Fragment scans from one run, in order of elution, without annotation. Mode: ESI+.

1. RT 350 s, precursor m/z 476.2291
**intermediate (8 to 33%)** 84.039 101.075 112.082 133.084 146.090 154.054 171.088 173.021
**dominant (over 33%)** 146.068 164.027 175.114 175.129 286.137 286.161

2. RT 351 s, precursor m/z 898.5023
**minor (up to 8%)** 611.283 611.307 641.345 692.353 710.402 710.424 740.409 763.374 763.401 781.389 781.417 781.452 895.678
**dominant (over 33%)** 898.502

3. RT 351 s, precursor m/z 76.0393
**dominant (over 33%)** 47.012 54.008 54.015 58.067 59.015

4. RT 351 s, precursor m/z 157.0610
**minor (up to 8%)** 55.044 56.053 69.044 70.048 81.039 94.048 96.052 110.077
**intermediate (8 to 33%)** 81.046 84.062 97.053
**dominant (over 33%)** 82.054 83.059 111.057

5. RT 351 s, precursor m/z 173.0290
**dominant (over 33%)** 80.974

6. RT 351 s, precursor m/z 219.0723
**dominant (over 33%)** 70.068 84.089 159.049

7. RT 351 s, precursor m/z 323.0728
**dominant (over 33%)** 145.037 173.028

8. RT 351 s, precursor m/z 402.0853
**minor (up to 8%)** 97.027 206.056 251.074 251.096 261.041 300.112 305.052 305.074
**intermediate (8 to 33%)** 120.001 195.023 195.036 305.064 327.096
**dominant (over 33%)** 164.027

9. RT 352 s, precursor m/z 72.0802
**dominant (over 33%)** 72.085

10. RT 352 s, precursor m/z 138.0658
**dominant (over 33%)** 96.055

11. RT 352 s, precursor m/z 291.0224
**intermediate (8 to 33%)** 124.931 198.436 198.989
**dominant (over 33%)** 198.979

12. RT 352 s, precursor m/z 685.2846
**minor (up to 8%)** 430.091 430.112 446.127 462.078 544.172 544.217 607.346
**intermediate (8 to 33%)** 180.005 263.146 263.164 607.294 607.325 641.278
**dominant (over 33%)** 685.287

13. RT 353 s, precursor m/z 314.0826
**intermediate (8 to 33%)** 119.998 164.032 226.068 296.073 296.099
**dominant (over 33%)** 173.030

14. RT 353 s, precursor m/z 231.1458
**minor (up to 8%)** 56.048 69.065 82.062 83.060 85.064 86.093
**intermediate (8 to 33%)** 60.047 109.075 126.097 130.084 144.115 172.111 231.146
**dominant (over 33%)** 84.083

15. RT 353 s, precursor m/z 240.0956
**dominant (over 33%)** 113.981 121.069 151.047

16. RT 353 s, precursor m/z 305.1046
**minor (up to 8%)** 62.978 174.006 176.057 260.080 269.074 305.106
**dominant (over 33%)** 120.000 164.032

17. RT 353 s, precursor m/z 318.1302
**intermediate (8 to 33%)** 57.030 73.030 76.036 108.049 109.021 110.071 120.003 164.023 189.020
**dominant (over 33%)** 136.047 154.063

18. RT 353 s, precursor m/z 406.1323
**minor (up to 8%)** 164.029 203.060 210.069 244.083 245.063 265.060 275.014 305.077 305.092 316.097
**intermediate (8 to 33%)** 226.070 388.109 388.134
**dominant (over 33%)** 406.136

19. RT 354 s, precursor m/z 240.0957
**dominant (over 33%)** 75.058 84.078 152.033

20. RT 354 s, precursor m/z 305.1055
**minor (up to 8%)** 173.032 174.010 174.994 192.028 242.067 260.082 260.103 269.072 269.088
**intermediate (8 to 33%)** 62.983 176.068
**dominant (over 33%)** 120.003 164.031

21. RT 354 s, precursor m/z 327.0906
**intermediate (8 to 33%)** 62.977 98.977 98.987 153.065 176.053 186.006 209.972 238.997 309.074
**dominant (over 33%)** 141.985 146.032 195.078

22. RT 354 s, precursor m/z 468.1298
**minor (up to 8%)** 119.994 283.042 327.048 380.059
**intermediate (8 to 33%)** 120.009 239.008 283.032 312.011 336.021 349.066 468.136
**dominant (over 33%)** 164.027 327.094 336.008

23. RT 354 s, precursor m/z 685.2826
**intermediate (8 to 33%)** 164.018 179.996 184.072 321.030 356.045 384.196 403.067 429.111 598.270 641.247
**dominant (over 33%)** 263.146 607.305 607.333 641.293

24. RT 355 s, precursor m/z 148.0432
**minor (up to 8%)** 44.982 88.026 120.015
**intermediate (8 to 33%)** 46.996 102.001
**dominant (over 33%)** 74.008

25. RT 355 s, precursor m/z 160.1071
**intermediate (8 to 33%)** 40.961 74.007 82.068 101.057
**dominant (over 33%)** 55.056 56.052 100.076

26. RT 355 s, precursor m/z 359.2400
**dominant (over 33%)** 70.061 86.097 116.051 116.069 156.112 157.125 158.089 165.033 171.110 175.109 181.091 185.120 222.078 271.166

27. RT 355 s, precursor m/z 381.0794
**dominant (over 33%)** 207.107 219.018 220.066 262.062 263.057 284.078 308.089 321.179 381.084

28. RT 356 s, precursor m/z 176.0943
**intermediate (8 to 33%)** 60.057 71.049 113.081 117.082 118.085
**dominant (over 33%)** 70.068 71.071

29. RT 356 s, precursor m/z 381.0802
**dominant (over 33%)** 164.021 164.930 179.996 262.092 263.062 266.076 267.052 284.083 381.076

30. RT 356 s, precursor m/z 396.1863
**dominant (over 33%)** 189.018 189.029 205.978 232.978 233.002 233.051 277.006 277.155 293.159 325.135 325.155 339.168 379.153 396.190

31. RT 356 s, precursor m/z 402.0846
**minor (up to 8%)** 70.063 103.057 200.129 250.086 261.021 283.103 305.060
**intermediate (8 to 33%)** 119.998 175.120 195.029 239.053 251.096 261.096
**dominant (over 33%)** 164.025

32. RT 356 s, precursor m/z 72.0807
**intermediate (8 to 33%)** 72.073
**dominant (over 33%)** 72.081

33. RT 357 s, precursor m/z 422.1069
**minor (up to 8%)** 156.960 196.019 196.033 203.050 351.161
**dominant (over 33%)** 422.109

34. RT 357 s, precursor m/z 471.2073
**intermediate (8 to 33%)** 143.023 143.037 155.040 166.009 183.139 226.060 226.076 243.118
**dominant (over 33%)** 123.051 238.076 243.085 243.098 351.164 358.126

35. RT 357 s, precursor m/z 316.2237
**intermediate (8 to 33%)** 84.042 84.076 129.096 144.091 144.101 260.177 298.219
**dominant (over 33%)** 100.075 200.127 260.214 316.219

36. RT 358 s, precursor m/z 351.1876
**intermediate (8 to 33%)** 60.052 164.034 268.116
**dominant (over 33%)** 84.080 112.074 128.073 146.020 210.017 231.131 231.144 256.111

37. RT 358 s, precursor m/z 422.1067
**minor (up to 8%)** 86.093 206.042 404.111
**dominant (over 33%)** 422.112

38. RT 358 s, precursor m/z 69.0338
**dominant (over 33%)** 41.041

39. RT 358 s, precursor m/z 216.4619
**dominant (over 33%)** 70.066 84.049

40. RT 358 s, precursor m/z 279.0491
**intermediate (8 to 33%)** 72.078 81.040 120.014 132.050 132.073 148.043 201.042
**dominant (over 33%)** 122.071 149.026

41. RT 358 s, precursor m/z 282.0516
**intermediate (8 to 33%)** 70.067 84.079 237.147 237.173
**dominant (over 33%)** 72.084

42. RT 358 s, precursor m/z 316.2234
**intermediate (8 to 33%)** 72.083 84.078 102.052 102.058 138.068 144.096 171.148 171.159 200.125 298.207 316.224
**dominant (over 33%)** 100.076

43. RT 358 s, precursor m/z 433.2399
**dominant (over 33%)** 70.062 104.103 203.146 217.128 292.070 415.240

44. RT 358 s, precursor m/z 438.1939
**intermediate (8 to 33%)** 70.064 239.149 367.144 367.161 420.174
**dominant (over 33%)** 89.060 438.196

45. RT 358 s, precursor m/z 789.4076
**minor (up to 8%)** 305.072 459.186 631.106
**intermediate (8 to 33%)** 406.122 406.153 700.374
**dominant (over 33%)** 789.412

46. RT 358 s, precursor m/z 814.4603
**intermediate (8 to 33%)** 446.106
**dominant (over 33%)** 814.457

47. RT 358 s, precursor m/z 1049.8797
**dominant (over 33%)** 217.136 245.122 560.287 560.307 561.272 562.254 671.362 801.420 802.411 802.451 872.457 873.441 988.583 1021.571

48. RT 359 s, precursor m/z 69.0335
**dominant (over 33%)** 41.040

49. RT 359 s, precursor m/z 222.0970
**dominant (over 33%)** 61.031 84.045 87.042 98.055 98.971 126.053 144.064

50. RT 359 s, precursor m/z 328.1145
**minor (up to 8%)** 136.052 141.980 142.987
**intermediate (8 to 33%)** 103.034 150.067
**dominant (over 33%)** 196.070

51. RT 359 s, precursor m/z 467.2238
**intermediate (8 to 33%)** 70.061 130.046 136.065 140.079 182.077 182.089 244.068 251.119 286.150 321.149 406.125 406.153
**dominant (over 33%)** 304.155 467.219

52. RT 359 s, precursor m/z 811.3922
**dominant (over 33%)** 446.092 670.128 751.078 775.916

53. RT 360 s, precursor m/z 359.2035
**intermediate (8 to 33%)** 84.083 114.067 115.079 158.094 211.972 222.069 271.180 324.185 359.204
**dominant (over 33%)** 70.062 116.070 175.118 229.127

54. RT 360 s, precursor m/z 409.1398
**dominant (over 33%)** 120.000 213.130 238.994 262.146 262.162 327.096 409.144

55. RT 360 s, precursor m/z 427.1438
**intermediate (8 to 33%)** 129.097 141.995 307.091 307.115 320.975
**dominant (over 33%)** 144.924 427.139

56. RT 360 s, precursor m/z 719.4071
**intermediate (8 to 33%)** 283.174 414.273 446.100 561.318 588.323 701.409
**dominant (over 33%)** 719.413

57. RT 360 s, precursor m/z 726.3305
**minor (up to 8%)** 462.072
**intermediate (8 to 33%)** 532.225
**dominant (over 33%)** 726.331

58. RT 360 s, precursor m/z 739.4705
**intermediate (8 to 33%)** 357.247 567.360 695.326
**dominant (over 33%)** 721.461 739.474

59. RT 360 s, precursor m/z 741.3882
**intermediate (8 to 33%)** 72.077 230.105 677.277 723.436 739.474
**dominant (over 33%)** 741.394

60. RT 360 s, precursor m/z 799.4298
**dominant (over 33%)** 164.018 542.296 542.312 680.114 692.365 710.384 710.403

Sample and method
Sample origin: Homo sapiens
Acquired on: ABI Sciex 6600 TripleTOF
Sample: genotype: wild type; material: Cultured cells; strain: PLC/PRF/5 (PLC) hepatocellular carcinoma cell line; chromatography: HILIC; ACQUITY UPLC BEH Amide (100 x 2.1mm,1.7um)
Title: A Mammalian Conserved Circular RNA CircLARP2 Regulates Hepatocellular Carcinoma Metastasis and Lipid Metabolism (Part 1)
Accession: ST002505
